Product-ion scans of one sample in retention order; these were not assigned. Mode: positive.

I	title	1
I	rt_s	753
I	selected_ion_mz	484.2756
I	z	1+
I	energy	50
M/Z|rel_int
56.9078|0.180
58.0651|0.825
84.0809|0.608
387.0920|0.224
484.2749|1.000
//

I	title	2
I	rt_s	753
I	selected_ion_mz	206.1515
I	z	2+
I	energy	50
M/Z|rel_int
58.0652|0.352
68.1138|0.141
72.0520|0.141
84.0809|0.274
102.8419|0.135
128.1069|0.153
149.8064|0.136
179.9773|0.135
206.1523|1.000
404.3047|0.143
//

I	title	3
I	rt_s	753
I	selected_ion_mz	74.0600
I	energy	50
M/Z|rel_int
46.0651|1.000
74.0601|0.065
//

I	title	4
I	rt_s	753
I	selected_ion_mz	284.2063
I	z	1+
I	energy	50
M/Z|rel_int
54.1578|0.778
61.6621|0.737
158.6656|0.973
180.5923|1.000
223.1357|0.828
264.9491|0.816
//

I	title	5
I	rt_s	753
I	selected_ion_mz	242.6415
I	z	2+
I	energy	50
M/Z|rel_int
58.0652|0.833
84.0809|1.000
88.0395|0.687
128.1073|0.331
134.0452|0.278
153.6132|0.265
185.1279|0.365
195.1494|0.325
240.1718|0.583
306.2186|0.639
//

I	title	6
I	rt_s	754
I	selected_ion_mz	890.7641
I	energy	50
M/Z|rel_int
694.4080|1.000
//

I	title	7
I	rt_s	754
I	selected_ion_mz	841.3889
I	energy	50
M/Z|rel_int
654.3595|1.000
//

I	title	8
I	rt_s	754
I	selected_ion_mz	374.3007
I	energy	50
M/Z|rel_int
51.0637|0.839
51.6949|0.800
53.4762|0.961
118.2724|0.846
228.4330|1.000
271.9064|0.802
//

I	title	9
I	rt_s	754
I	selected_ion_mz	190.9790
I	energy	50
M/Z|rel_int
51.6758|0.806
53.6177|0.906
62.6002|0.862
62.8496|0.875
82.5668|0.837
89.8670|1.000
//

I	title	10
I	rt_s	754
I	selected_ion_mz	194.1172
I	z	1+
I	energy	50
M/Z|rel_int
58.0651|0.259
107.0492|0.240
135.0439|1.000
194.1173|0.472
//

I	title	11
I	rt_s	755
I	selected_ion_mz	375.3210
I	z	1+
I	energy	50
M/Z|rel_int
53.1982|0.707
55.0540|0.722
65.8707|0.785
91.2376|0.648
92.5125|0.751
137.7360|0.658
208.6865|0.649
235.3308|0.680
236.7732|1.000
//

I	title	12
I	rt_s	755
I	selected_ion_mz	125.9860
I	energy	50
M/Z|rel_int
69.2028|0.223
84.9595|0.321
108.0445|1.000
//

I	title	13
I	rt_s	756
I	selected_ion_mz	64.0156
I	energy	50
M/Z|rel_int
40.1959|0.841
44.3788|0.773
44.3872|0.798
45.6419|0.768
45.9198|0.846
46.3088|0.806
48.1185|0.875
49.6168|1.000
50.2473|0.824
60.3247|0.832
//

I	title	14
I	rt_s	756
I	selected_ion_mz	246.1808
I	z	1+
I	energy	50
M/Z|rel_int
58.0654|0.659
69.0267|0.791
100.0756|1.000
246.1794|0.747
//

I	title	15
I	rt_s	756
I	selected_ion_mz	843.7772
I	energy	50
M/Z|rel_int
418.0527|0.896
418.7092|0.984
422.4958|0.872
453.9713|0.844
583.1379|0.884
603.1272|0.943
653.9688|1.000
682.3984|0.958
778.4072|0.844
814.3564|0.900
//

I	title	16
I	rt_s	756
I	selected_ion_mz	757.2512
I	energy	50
M/Z|rel_int
84.0807|0.772
86.0964|0.582
110.0714|1.000
120.0803|0.389
232.8725|0.315
340.9318|0.322
//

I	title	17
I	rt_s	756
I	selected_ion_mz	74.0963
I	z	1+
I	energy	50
M/Z|rel_int
46.0651|0.105
74.0964|1.000
//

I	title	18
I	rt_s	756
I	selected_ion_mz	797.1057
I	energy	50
M/Z|rel_int
440.1108|1.000
//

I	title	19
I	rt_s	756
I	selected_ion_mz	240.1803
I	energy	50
M/Z|rel_int
52.0570|1.000
63.2182|0.941
63.6074|0.916
152.6043|0.859
166.7057|0.995
//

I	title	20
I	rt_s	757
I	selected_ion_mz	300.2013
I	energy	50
M/Z|rel_int
51.9261|0.846
89.0596|0.918
92.9645|0.873
102.9751|0.965
117.0740|1.000
194.0350|0.941
209.8330|0.872
227.9072|0.876
237.0475|0.846
287.0860|0.849
//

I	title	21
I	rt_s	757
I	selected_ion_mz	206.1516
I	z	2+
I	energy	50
M/Z|rel_int
51.5949|0.217
53.1647|0.214
58.0652|0.498
84.0807|0.410
119.3736|0.244
123.3213|0.237
151.6945|0.208
197.1484|0.208
206.1527|1.000
//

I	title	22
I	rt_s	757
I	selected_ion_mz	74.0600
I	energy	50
M/Z|rel_int
46.0651|1.000
74.0601|0.059
//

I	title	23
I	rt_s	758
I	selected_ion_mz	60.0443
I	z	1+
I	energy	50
M/Z|rel_int
42.0337|0.027
43.0178|0.345
60.0443|1.000
//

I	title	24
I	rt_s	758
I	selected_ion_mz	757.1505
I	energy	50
M/Z|rel_int
84.0805|0.370
86.0965|0.534
110.0715|1.000
120.0804|0.275
//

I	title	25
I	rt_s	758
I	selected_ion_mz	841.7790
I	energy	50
M/Z|rel_int
428.2178|0.967
453.5205|0.832
499.0578|1.000
513.5485|0.902
//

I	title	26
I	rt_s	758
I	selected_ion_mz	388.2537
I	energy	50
M/Z|rel_int
50.9054|1.000
62.7285|0.834
64.1749|0.841
126.6147|0.875
233.5503|0.927
264.7892|0.864
294.6585|0.985
//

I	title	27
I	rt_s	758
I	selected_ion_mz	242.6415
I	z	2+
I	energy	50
M/Z|rel_int
58.0648|0.480
60.0854|0.475
84.0809|0.956
88.0393|1.000
100.1405|0.513
170.7333|0.473
174.7397|0.574
210.5543|0.484
268.4350|0.542
273.6651|0.466
//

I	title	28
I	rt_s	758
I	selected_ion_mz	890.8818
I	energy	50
M/Z|rel_int
524.2459|0.750
675.0994|0.685
767.4478|1.000
//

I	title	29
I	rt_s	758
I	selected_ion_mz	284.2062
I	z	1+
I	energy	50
M/Z|rel_int
50.2335|0.874
56.4276|1.000
66.9039|0.823
69.7980|0.798
95.3641|0.856
167.6592|0.862
//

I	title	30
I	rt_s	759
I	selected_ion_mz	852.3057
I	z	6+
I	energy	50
M/Z|rel_int
366.4027|0.782
497.4141|0.733
541.5849|0.927
619.3326|0.726
850.2248|0.783
2797.8855|1.000
//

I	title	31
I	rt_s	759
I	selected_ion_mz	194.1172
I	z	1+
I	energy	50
M/Z|rel_int
58.0652|0.338
107.0493|0.251
135.0441|1.000
194.1175|0.673
//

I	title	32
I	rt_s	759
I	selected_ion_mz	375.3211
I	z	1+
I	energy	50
M/Z|rel_int
74.0158|0.951
86.3920|0.920
133.6585|0.857
228.4323|1.000
//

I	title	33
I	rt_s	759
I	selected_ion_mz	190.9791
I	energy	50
M/Z|rel_int
64.2176|0.923
86.8461|0.891
98.7518|1.000
//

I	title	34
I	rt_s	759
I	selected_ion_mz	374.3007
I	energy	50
M/Z|rel_int
55.5913|0.883
120.4483|0.944
143.0192|0.929
159.7905|0.850
181.3356|1.000
//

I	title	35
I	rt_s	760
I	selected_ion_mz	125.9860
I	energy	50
M/Z|rel_int
84.9596|0.662
103.1292|0.325
108.0446|1.000
//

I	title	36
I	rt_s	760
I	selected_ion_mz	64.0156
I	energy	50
M/Z|rel_int
43.8521|1.000
56.6306|0.883
//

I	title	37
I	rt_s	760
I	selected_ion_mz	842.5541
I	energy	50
M/Z|rel_int
110.0712|1.000
129.1012|0.251
188.1549|0.241
381.2973|0.252
425.8691|0.245
491.0699|0.241
622.5081|0.265
//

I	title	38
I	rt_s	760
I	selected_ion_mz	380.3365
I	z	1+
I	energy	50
M/Z|rel_int
71.3458|0.856
88.6069|0.771
110.2104|0.837
200.6700|0.763
232.3147|1.000
348.2876|0.837
//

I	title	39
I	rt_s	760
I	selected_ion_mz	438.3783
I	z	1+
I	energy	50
M/Z|rel_int
69.2625|1.000
99.4001|0.872
186.1013|0.938
196.2771|0.766
228.4268|0.964
//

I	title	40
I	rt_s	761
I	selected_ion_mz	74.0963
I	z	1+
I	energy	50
M/Z|rel_int
46.0651|0.110
74.0964|1.000
//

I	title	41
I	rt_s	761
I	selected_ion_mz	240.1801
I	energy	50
M/Z|rel_int
50.0519|0.728
62.9910|1.000
94.9810|0.949
121.1270|0.812
//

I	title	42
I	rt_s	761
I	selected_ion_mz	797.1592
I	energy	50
M/Z|rel_int
405.0036|0.974
780.1415|1.000
//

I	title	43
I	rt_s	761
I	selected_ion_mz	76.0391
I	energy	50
M/Z|rel_int
76.0392|1.000
//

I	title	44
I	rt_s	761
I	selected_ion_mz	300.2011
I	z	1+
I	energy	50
M/Z|rel_int
62.2487|0.858
87.3508|0.800
87.4820|0.766
94.5145|0.840
115.8902|0.858
228.4380|1.000
232.7998|0.806
234.2251|0.772
//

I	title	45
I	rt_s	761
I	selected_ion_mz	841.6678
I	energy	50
M/Z|rel_int
654.3610|1.000
//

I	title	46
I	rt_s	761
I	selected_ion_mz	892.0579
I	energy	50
M/Z|rel_int
110.0710|1.000
129.1024|0.241
446.5721|0.177
493.5253|0.178
//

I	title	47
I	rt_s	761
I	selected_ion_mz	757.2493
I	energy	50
M/Z|rel_int
84.0805|0.900
86.0964|0.420
110.0714|1.000
120.0799|0.268
129.1018|0.321
260.1266|0.264
//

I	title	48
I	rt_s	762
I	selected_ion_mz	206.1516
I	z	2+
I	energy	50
M/Z|rel_int
58.0649|0.230
75.0821|0.222
83.6100|0.241
84.0807|0.354
99.9951|0.210
131.4694|0.199
206.1518|1.000
310.3005|0.223
//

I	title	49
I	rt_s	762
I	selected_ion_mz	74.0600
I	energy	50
M/Z|rel_int
46.0651|1.000
74.0605|0.068
//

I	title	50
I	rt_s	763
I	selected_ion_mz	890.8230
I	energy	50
M/Z|rel_int
749.4492|0.662
767.4323|0.869
866.5093|1.000
//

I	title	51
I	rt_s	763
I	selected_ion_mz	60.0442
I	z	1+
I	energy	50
M/Z|rel_int
42.0337|0.017
43.0178|0.364
60.0443|1.000
//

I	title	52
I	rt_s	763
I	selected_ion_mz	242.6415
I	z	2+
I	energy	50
M/Z|rel_int
67.0158|0.653
69.0118|0.659
90.8393|0.651
210.5951|0.705
397.5442|0.662
470.8823|1.000
//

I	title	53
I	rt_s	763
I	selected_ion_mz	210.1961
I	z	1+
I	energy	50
M/Z|rel_int
53.9763|0.898
59.9581|0.880
60.0677|0.923
72.8880|0.927
107.9191|0.951
132.9301|1.000
139.1233|0.910
145.0726|0.903
186.0560|0.873
196.1544|0.971
//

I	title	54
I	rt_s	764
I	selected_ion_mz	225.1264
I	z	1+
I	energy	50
M/Z|rel_int
58.0650|1.000
76.4445|0.146
87.4714|0.138
168.0693|0.501
225.1281|0.523
//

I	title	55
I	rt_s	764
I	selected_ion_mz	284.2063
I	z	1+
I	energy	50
M/Z|rel_int
54.9160|0.813
75.2194|0.925
77.1170|0.717
114.5757|0.790
120.5136|0.810
128.3451|0.966
169.2206|0.877
231.4499|0.785
280.4523|1.000
//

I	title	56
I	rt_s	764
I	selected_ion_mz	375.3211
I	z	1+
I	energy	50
M/Z|rel_int
70.1389|0.798
76.5981|0.919
83.3792|0.864
86.3950|0.772
136.8076|0.885
151.0542|0.910
183.0695|0.805
203.3279|0.794
241.4660|1.000
360.2407|0.861
//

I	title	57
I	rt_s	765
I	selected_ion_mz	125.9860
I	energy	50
M/Z|rel_int
57.3713|0.310
61.6398|0.346
108.0445|1.000
//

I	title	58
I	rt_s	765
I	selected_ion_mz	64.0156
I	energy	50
M/Z|rel_int
52.8225|1.000
57.5017|0.960
//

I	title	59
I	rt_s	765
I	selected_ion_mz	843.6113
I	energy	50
M/Z|rel_int
513.4207|1.000
//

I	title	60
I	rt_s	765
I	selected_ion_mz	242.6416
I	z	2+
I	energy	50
M/Z|rel_int
84.0440|1.000
84.0808|0.762
124.7573|0.511
130.0480|0.496
274.2253|0.578
//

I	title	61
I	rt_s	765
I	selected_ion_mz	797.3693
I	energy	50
M/Z|rel_int
767.4367|0.839
793.3685|1.000
//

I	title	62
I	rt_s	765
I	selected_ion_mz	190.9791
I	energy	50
M/Z|rel_int
46.9205|1.000
76.5690|0.932
94.0819|0.973
121.5557|0.952
147.9967|0.927
//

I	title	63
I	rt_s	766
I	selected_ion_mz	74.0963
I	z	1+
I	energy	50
M/Z|rel_int
46.0650|0.111
74.0964|1.000
//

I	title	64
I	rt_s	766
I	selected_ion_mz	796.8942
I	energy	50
M/Z|rel_int
797.1766|0.919
1331.8199|0.743
1993.7980|0.758
2017.7441|0.720
2712.8213|0.795
4289.9170|1.000
//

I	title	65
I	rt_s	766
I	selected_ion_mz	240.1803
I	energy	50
M/Z|rel_int
55.6586|0.753
74.7114|0.812
74.7377|1.000
89.0599|0.752
96.4100|0.812
97.4502|0.827
98.6095|0.745
99.0103|0.771
121.2365|0.822
//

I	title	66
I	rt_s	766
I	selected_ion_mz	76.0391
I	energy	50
M/Z|rel_int
42.3374|1.000
52.1938|0.952
//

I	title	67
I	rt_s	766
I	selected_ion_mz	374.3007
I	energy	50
M/Z|rel_int
77.3157|0.717
91.7027|0.841
141.9549|0.787
188.3073|0.953
195.9683|1.000
//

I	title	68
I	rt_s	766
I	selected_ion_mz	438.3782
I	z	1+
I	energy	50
M/Z|rel_int
50.8425|0.713
116.5962|0.584
129.1150|0.553
153.1633|0.708
191.3925|0.665
198.1125|0.701
211.7076|0.599
224.3420|0.684
228.4287|1.000
//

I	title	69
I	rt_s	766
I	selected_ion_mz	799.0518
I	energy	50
M/Z|rel_int
84.0806|0.746
86.0964|0.511
110.0709|1.000
120.0812|0.281
129.1027|0.303
//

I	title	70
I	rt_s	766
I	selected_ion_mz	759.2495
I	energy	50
M/Z|rel_int
84.0808|0.700
86.0961|0.525
110.0717|1.000
223.2634|0.390
341.0146|0.315
384.3892|0.322
//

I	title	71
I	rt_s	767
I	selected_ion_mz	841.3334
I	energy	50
M/Z|rel_int
405.2178|0.599
467.1906|0.863
553.3057|0.661
654.3574|0.765
767.4361|1.000
813.4282|0.821
//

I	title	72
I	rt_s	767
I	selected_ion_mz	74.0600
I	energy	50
M/Z|rel_int
46.0651|1.000
74.0602|0.064
//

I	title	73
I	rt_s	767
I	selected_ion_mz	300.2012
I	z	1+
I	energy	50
M/Z|rel_int
79.9301|0.789
85.9249|0.830
105.8886|0.840
134.1403|0.947
294.1049|1.000
//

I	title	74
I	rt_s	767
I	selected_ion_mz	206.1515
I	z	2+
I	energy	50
M/Z|rel_int
72.6220|0.210
84.0810|0.525
101.1175|0.202
120.7223|0.203
146.4122|0.193
206.1521|1.000
228.4248|0.284
243.5918|0.223
//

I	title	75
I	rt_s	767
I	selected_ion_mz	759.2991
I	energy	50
M/Z|rel_int
84.0807|0.481
86.0962|0.468
87.8655|0.251
94.1100|0.301
110.0712|1.000
273.1399|0.335
//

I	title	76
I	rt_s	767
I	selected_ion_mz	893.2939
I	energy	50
M/Z|rel_int
426.3249|1.000
608.9396|0.917
//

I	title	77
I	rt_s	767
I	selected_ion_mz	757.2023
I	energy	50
M/Z|rel_int
1119.2344|0.963
3954.0757|1.000
//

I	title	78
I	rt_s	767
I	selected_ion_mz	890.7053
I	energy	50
M/Z|rel_int
654.3573|1.000
767.4376|0.492
//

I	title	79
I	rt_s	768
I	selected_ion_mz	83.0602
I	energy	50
M/Z|rel_int
42.0338|1.000
83.0602|0.349
//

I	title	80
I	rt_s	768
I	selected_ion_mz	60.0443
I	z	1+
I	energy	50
M/Z|rel_int
42.0337|0.021
43.0178|0.342
60.0443|1.000
//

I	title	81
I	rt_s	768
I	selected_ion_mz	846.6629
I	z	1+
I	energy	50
M/Z|rel_int
93.9067|0.308
94.8553|0.365
110.0714|1.000
129.1012|0.346
//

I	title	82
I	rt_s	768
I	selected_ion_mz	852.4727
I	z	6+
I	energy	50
M/Z|rel_int
766.2152|1.000
766.9280|0.990
805.7180|0.979
//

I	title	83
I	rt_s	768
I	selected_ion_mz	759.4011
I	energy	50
M/Z|rel_int
84.0806|0.726
110.0714|1.000
129.1028|0.410
285.0076|0.326
311.2871|0.284
564.6796|0.286
//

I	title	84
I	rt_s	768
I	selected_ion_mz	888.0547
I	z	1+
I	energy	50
M/Z|rel_int
467.1841|0.971
541.7770|0.963
862.9830|1.000
//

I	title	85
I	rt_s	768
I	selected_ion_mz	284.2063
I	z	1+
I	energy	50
M/Z|rel_int
51.5610|1.000
60.3676|0.971
85.9480|0.926
99.1431|0.900
104.8253|0.859
156.0569|0.943
160.5750|0.914
//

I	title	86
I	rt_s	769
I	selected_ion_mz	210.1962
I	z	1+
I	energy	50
M/Z|rel_int
60.3360|0.556
61.6157|0.523
108.4541|0.605
130.5265|0.520
133.9642|0.752
139.1231|1.000
195.0119|0.565
//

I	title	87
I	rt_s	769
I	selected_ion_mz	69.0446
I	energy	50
M/Z|rel_int
56.0373|0.107
56.7360|0.108
69.0447|1.000
//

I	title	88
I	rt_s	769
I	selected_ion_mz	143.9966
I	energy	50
M/Z|rel_int
44.0264|0.246
72.0808|1.000
98.0601|0.302
132.9831|0.343
//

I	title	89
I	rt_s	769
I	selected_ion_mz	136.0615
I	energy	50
M/Z|rel_int
66.9166|0.103
136.0617|1.000
//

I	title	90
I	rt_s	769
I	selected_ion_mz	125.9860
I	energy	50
M/Z|rel_int
60.0643|0.258
84.9596|0.333
108.0445|1.000
//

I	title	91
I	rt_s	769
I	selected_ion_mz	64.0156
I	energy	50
M/Z|rel_int
49.8184|1.000
58.1521|0.947
59.9955|0.996
//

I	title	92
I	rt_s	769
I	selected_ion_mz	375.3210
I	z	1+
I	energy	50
M/Z|rel_int
60.8092|0.800
61.6294|0.846
80.1180|0.903
134.3022|1.000
293.6983|0.831
315.4908|0.847
//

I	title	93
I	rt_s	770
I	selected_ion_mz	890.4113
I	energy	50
M/Z|rel_int
563.8335|0.442
654.3574|1.000
//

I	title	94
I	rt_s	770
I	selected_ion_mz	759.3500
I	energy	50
M/Z|rel_int
505.2691|0.996
606.0175|1.000
619.0496|0.954
725.3163|0.908
//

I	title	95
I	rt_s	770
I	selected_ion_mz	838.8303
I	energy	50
M/Z|rel_int
126.2359|0.853
258.7149|0.917
267.6460|0.929
283.5128|0.955
288.8628|1.000
537.6403|0.946
//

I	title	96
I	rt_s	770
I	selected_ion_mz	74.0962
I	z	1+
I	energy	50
M/Z|rel_int
46.0651|0.109
74.0964|1.000
//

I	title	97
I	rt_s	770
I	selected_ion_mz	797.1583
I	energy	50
M/Z|rel_int
660.7179|1.000
767.4453|0.967
//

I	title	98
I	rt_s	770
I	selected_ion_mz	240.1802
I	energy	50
M/Z|rel_int
67.3137|0.914
74.1856|0.947
77.5855|0.917
77.9237|1.000
100.5401|0.960
166.9787|0.871
224.8740|0.821
//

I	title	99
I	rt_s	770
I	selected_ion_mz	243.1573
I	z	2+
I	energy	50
M/Z|rel_int
52.3652|0.704
55.6754|0.742
70.0650|0.930
84.0447|0.989
84.0810|0.934
100.7364|0.756
101.9092|0.691
115.4944|0.802
217.2598|0.797
252.7891|1.000
//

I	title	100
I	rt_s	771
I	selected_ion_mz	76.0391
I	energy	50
M/Z|rel_int
45.2218|0.811
58.9873|0.791
76.0392|1.000
//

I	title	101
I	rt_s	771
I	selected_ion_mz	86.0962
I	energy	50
M/Z|rel_int
62.2645|0.180
86.0963|1.000
//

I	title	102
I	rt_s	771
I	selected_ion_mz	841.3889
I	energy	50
M/Z|rel_int
477.9611|0.378
654.3516|1.000
768.4072|0.463
820.4866|0.501
//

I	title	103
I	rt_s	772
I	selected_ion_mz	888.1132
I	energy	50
M/Z|rel_int
110.0704|1.000
206.9677|0.821
215.8058|0.821
236.8672|0.724
591.6043|0.796
//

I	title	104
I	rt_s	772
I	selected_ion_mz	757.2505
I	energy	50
M/Z|rel_int
428.6667|0.937
655.8290|1.000
//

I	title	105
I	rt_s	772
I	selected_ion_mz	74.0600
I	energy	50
M/Z|rel_int
46.0650|1.000
74.0602|0.085
//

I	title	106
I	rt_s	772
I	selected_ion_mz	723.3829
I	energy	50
M/Z|rel_int
113.4576|0.740
180.5086|0.737
228.4300|1.000
683.3835|0.732
//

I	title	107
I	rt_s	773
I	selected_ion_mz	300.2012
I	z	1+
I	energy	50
M/Z|rel_int
53.4892|0.896
56.2880|0.995
61.0975|0.890
89.7517|1.000
//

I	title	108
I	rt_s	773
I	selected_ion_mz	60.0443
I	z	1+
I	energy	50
M/Z|rel_int
42.0338|0.022
43.0178|0.381
60.0443|1.000
//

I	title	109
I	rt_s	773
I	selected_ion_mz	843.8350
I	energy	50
M/Z|rel_int
556.9689|1.000
//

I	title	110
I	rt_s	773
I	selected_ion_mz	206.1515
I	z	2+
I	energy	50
M/Z|rel_int
56.9796|0.274
58.0650|0.325
84.0810|0.355
86.2313|0.262
93.1091|0.241
98.1548|0.244
117.4801|0.243
128.5641|0.234
206.1525|1.000
228.4287|0.268
//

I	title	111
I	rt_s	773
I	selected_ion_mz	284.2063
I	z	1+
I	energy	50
M/Z|rel_int
77.9648|0.924
182.0463|0.823
190.9111|0.806
215.7607|1.000
//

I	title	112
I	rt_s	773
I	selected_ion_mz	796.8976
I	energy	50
M/Z|rel_int
671.3180|0.690
794.2654|1.000
//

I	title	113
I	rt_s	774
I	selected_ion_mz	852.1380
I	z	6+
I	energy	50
M/Z|rel_int
638.5043|0.857
887.5889|1.000
2096.0344|0.959
//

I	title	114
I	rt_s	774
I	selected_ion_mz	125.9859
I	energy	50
M/Z|rel_int
70.9531|0.284
84.9598|0.398
108.0444|1.000
//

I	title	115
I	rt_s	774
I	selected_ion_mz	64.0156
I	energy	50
M/Z|rel_int
50.8446|0.881
50.9955|0.880
53.2152|1.000
//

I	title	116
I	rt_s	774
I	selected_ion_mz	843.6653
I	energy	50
M/Z|rel_int
435.7281|0.968
608.5554|1.000
//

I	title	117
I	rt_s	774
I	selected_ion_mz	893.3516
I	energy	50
M/Z|rel_int
934.5710|0.721
1251.6729|1.000
//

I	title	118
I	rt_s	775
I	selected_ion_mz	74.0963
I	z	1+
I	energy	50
M/Z|rel_int
46.0651|0.109
74.0964|1.000
//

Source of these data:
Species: Homo sapiens (uninfected)
Instrument: Thermo Orbitrap Exploris 240
Sample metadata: time: 8 h; health: uninfected; dose: 41 µM; material: red blood cells; chromatography: HILIC; Atlantis Premier BEH Z-HILIC (100 x 2.1mm, 1.7um)
Study: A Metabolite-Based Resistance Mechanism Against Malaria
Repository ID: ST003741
